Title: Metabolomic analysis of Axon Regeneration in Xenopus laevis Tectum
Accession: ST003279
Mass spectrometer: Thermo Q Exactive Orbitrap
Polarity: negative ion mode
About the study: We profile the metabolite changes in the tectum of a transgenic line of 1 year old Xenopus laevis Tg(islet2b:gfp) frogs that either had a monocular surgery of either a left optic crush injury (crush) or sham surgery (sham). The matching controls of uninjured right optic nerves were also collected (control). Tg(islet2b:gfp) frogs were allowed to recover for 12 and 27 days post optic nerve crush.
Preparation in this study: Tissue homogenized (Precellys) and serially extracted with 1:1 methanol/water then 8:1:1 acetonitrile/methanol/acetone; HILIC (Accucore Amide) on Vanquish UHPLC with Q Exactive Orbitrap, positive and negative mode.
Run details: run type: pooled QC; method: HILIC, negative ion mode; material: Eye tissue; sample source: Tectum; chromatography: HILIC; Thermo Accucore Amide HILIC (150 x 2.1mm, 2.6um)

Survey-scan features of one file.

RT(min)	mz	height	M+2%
11.47	210.931	6.8e3	-
11.47	209.068	3.8e3	-
11.47	168.836	3.8e3	-
11.47	146.965	2.0e3	-
11.47	142.981	1.8e3	-
11.47	138.859	1.7e3	-
11.47	200.119	1.7e3	-
11.47	148.007	1.5e3	-
11.47	174.828	1.4e3	-
11.47	121.943	1.4e3	-
11.47	162.912	1.0e3	-
11.47	87.710	9.8e2	-
11.47	132.952	9.6e2	-
11.47	789.376	7.5e2	-
11.47	240.929	7.3e2	-
11.47	418.081	6.4e2	-
11.47	279.056	5.0e2	-
11.47	287.085	4.3e2	-
11.49	107.955	6.1e2	-
11.54	166.832	8.6e3	-
11.54	170.833	5.9e3	-
11.54	187.861	5.8e3	-
11.60	82.971	5.3e3	-
11.65	159.844	3.4e3	-
11.68	82.971	2.0e4	-
11.68	94.989	9.8e3	-
11.68	91.003	6.1e3	-
11.68	107.993	5.5e3	-
11.68	96.986	3.4e3	-
11.68	75.007	1.6e3	-
11.68	135.970	1.5e3	-
11.68	96.959	1.4e3	-
11.70	87.711	9.1e2	-
11.73	190.928	2.3e4	-
11.73	201.802	1.9e4	-
11.73	127.000	1.8e4	-
11.73	172.867	1.8e4	-
11.73	204.944	1.8e4	-
11.73	188.971	1.7e4	-
11.73	180.899	1.5e4	-
11.73	164.927	1.2e4	-
11.73	119.034	1.2e4	-
11.73	184.886	1.1e4	-
11.73	248.961	1.1e4	-
11.73	259.816	1.1e4	-
11.73	209.068	1.1e4	-
11.73	210.931	9.8e3	-
11.73	170.944	9.4e3	-
11.73	170.833	8.6e3	-
11.73	136.861	8.3e3	-
11.73	140.912	7.5e3	-
11.73	258.916	7.5e3	-
11.73	105.959	7.1e3	-
11.73	256.920	6.9e3	-
11.73	119.946	6.4e3	-
11.73	242.944	6.2e3	-
11.73	148.007	6.1e3	-
11.73	189.931	6.0e3	-
11.73	194.988	6.0e3	-
11.73	421.227	5.8e3	-
11.73	168.836	5.6e3	-
11.73	188.897	5.1e3	-
11.73	154.898	4.9e3	-
11.73	182.896	4.9e3	-
11.73	191.855	4.8e3	-
11.73	381.160	4.8e3	-
11.73	167.931	4.7e3	-
11.73	262.976	4.5e3	-
11.73	200.119	4.4e3	-
11.73	130.956	4.4e3	-
11.73	178.942	4.3e3	-
11.73	142.909	4.1e3	-
11.73	203.947	3.8e3	-
11.73	138.859	3.8e3	-
11.73	172.830	3.7e3	-
11.73	238.932	3.6e3	-
11.73	211.065	3.6e3	-
11.73	118.930	3.5e3	-
11.73	179.902	3.5e3	-
11.73	169.873	3.4e3	-
11.73	150.886	3.3e3	-
11.73	196.912	3.2e3	-
11.73	173.084	3.1e3	-
11.73	172.993	3.0e3	-
11.73	330.964	3.0e3	-
11.73	206.012	3.0e3	-
11.73	172.941	2.9e3	-
11.73	209.934	2.8e3	-
11.73	146.965	2.8e3	-
11.73	182.022	2.6e3	-
11.73	116.971	2.6e3	-
11.73	152.883	2.5e3	-
11.73	156.895	2.4e3	-
11.73	235.953	2.0e3	-
11.73	121.943	1.9e3	-
11.73	148.949	1.9e3	-
11.73	286.912	1.8e3	-
11.73	114.989	1.7e3	-
11.73	142.981	1.6e3	-
11.73	145.941	1.6e3	-
